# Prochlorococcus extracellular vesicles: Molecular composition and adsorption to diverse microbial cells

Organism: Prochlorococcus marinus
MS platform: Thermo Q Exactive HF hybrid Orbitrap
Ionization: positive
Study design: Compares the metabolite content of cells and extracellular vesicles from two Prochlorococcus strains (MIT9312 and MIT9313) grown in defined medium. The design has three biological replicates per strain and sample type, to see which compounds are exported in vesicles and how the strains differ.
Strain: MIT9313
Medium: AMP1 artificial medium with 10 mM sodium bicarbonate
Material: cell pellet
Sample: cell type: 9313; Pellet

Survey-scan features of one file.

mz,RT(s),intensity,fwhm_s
109.102,166,8.7e4,16
120.973,166,8.0e4,21
224.084,167,1.1e5,23
210.197,167,8.4e4,38
226.211,168,1.1e5,41
180.139,168,1.0e5,12
155.129,168,9.2e4,132
304.175,168,8.7e4,12
199.119,168,7.3e4,5
161.999,168,7.1e4,12
104.107,168,7.0e4,12
156.042,169,3.5e5,16
192.062,169,1.6e5,24
148.993,169,1.4e5,222
392.000,169,1.2e5,16
354.051,169,1.1e5,18
143.114,169,8.6e4,154
143.120,170,1.6e5,159
253.128,170,1.5e5,11
590.020,170,6.6e4,9
352.201,170,6.5e4,9
226.937,170,6.2e4,18
190.144,170,5.7e4,11
404.032,170,5.6e4,8
425.977,170,1.1e5,18
167.068,170,7.3e4,16
154.072,170,6.4e4,15
89.080,170,5.9e4,8
115.051,170,5.8e4,13
182.078,172,8.0e4,19
119.061,172,7.1e4,20
406.203,172,5.8e4,8
124.112,172,1.7e5,36
212.033,172,1.2e5,152
94.547,172,7.0e4,15
258.170,173,1.7e5,6
176.093,173,1.2e5,8
270.155,173,1.2e5,13
305.157,173,1.1e5,6
142.061,173,1.0e5,23
128.071,173,9.5e4,22
524.230,173,8.4e4,14
140.107,173,8.4e4,295
391.284,173,7.1e4,23
163.050,173,6.9e4,6
198.124,173,6.0e4,12
96.045,174,2.1e5,67
192.138,174,1.1e5,45
80.948,174,7.6e4,10
142.086,174,6.6e4,285
208.181,174,5.9e4,99
113.060,174,5.7e4,16
107.071,174,5.5e4,8
214.109,175,6.4e4,23
159.157,177,2.1e5,28
134.074,177,1.8e5,7
162.066,177,7.4e4,8
147.959,177,6.6e4,11
115.123,177,6.5e4,20
198.149,178,9.1e4,9
610.184,178,6.5e4,141
341.037,178,6.4e4,39
95.086,178,6.0e4,20
592.266,178,5.9e4,12
285.030,179,8.4e4,230
90.056,179,6.4e4,21
231.929,180,6.7e4,16
168.088,180,5.8e4,19
142.119,181,2.1e5,22
85.066,181,1.2e5,9
230.175,182,1.3e5,47
201.168,182,9.3e4,14
256.059,182,8.1e4,45
432.238,183,6.2e4,275
240.179,184,2.3e5,34
229.141,185,1.1e5,19
139.075,186,7.5e4,13
388.254,186,5.6e4,86
114.055,187,5.7e4,30
216.124,188,5.6e4,95
186.149,190,7.1e4,50
152.107,191,8.4e4,51
129.052,192,8.5e4,18
276.196,192,1.3e5,284
129.139,192,8.6e4,84
339.345,192,6.3e4,223
104.107,193,1.5e5,8
120.066,193,1.0e5,20
288.290,193,8.4e4,287
122.547,194,5.6e4,4
97.040,195,1.7e5,16
146.060,195,1.5e5,17
406.343,197,8.7e4,282
208.154,198,7.5e4,37
80.948,203,5.6e4,41
187.144,204,9.6e4,51
166.086,206,6.5e4,55
172.087,210,1.4e5,16
131.060,210,1.1e5,14
161.092,211,6.0e4,29
150.075,211,5.7e4,51
148.097,212,3.5e5,203
170.092,212,2.8e5,32
154.123,212,7.9e4,40
184.920,212,7.1e4,33
168.096,213,7.6e4,21
112.076,214,7.7e4,270
124.041,215,1.3e5,10
380.875,219,6.4e4,12
182.173,219,6.2e4,267
183.143,222,6.1e4,11
371.363,222,5.6e4,38
124.041,225,1.2e5,12
314.181,225,7.7e4,13
163.123,229,1.3e5,291
377.004,230,6.9e4,128
231.116,234,6.0e4,23
118.062,235,6.8e4,22
139.050,236,1.3e5,46
395.125,236,6.3e4,74
121.040,237,1.4e5,37
215.094,239,9.1e4,41
173.082,240,7.0e4,44
376.319,240,6.9e4,230
146.925,240,6.5e4,37
214.108,240,5.7e4,43
120.081,240,5.5e4,50
292.014,241,5.3e5,299
215.125,241,1.1e5,35
273.207,241,8.6e4,15
208.133,241,8.0e4,108
126.077,241,7.6e4,144
139.075,241,6.3e4,123
463.163,242,9.3e4,105
313.996,243,3.3e5,265
243.288,243,2.4e5,290
185.115,243,1.5e5,20
177.077,243,1.1e5,80
150.066,243,1.1e5,42
198.185,243,9.3e4,223
209.165,243,7.3e4,285
101.035,243,6.3e4,146
211.119,243,6.0e4,98
127.062,244,2.5e5,138
212.164,244,1.1e5,285
154.061,244,5.7e4,89
168.946,248,2.2e5,11
223.977,248,8.2e4,207
253.128,249,1.3e5,18
182.190,250,3.8e5,4
91.051,251,5.7e4,23
270.155,252,1.3e5,17
275.110,253,7.0e4,17
244.081,254,4.1e5,16
260.054,254,1.0e5,14
113.060,255,5.8e4,88
452.395,257,8.9e4,113
259.191,257,6.7e4,8
252.109,258,4.9e5,23
224.059,258,1.1e5,20
407.375,258,7.0e4,20
402.212,258,6.3e4,30
188.165,262,1.5e5,8
315.301,262,9.5e4,6
338.342,264,2.4e5,262
186.222,264,1.8e5,29
241.227,264,1.3e5,8
138.092,264,1.1e5,7
181.127,264,1.1e5,8
107.050,264,8.0e4,8
251.212,264,6.9e4,7
268.014,265,3.0e5,296
252.207,265,8.9e4,274
251.173,265,7.6e4,171
122.547,265,6.8e4,43
309.131,265,6.0e4,91
288.944,265,5.7e4,189
229.191,266,2.6e5,265
319.055,266,1.8e5,239
408.368,266,7.3e4,173
253.227,266,5.7e4,9
245.201,268,1.5e5,289
394.353,268,1.2e5,165
404.032,268,8.0e4,135
482.405,268,6.3e4,165
233.142,269,2.7e5,12
194.067,269,1.6e5,22
235.139,269,1.1e5,11
253.924,269,6.0e4,35
588.456,269,5.9e4,124
134.118,269,5.9e4,8
238.119,269,5.5e4,59
373.094,275,1.3e5,70
251.991,275,7.8e4,132
420.332,275,5.6e4,77
117.103,276,1.2e5,9
144.138,280,6.6e5,13
225.197,280,1.3e5,94
242.223,281,3.8e5,103
449.147,281,3.0e5,154
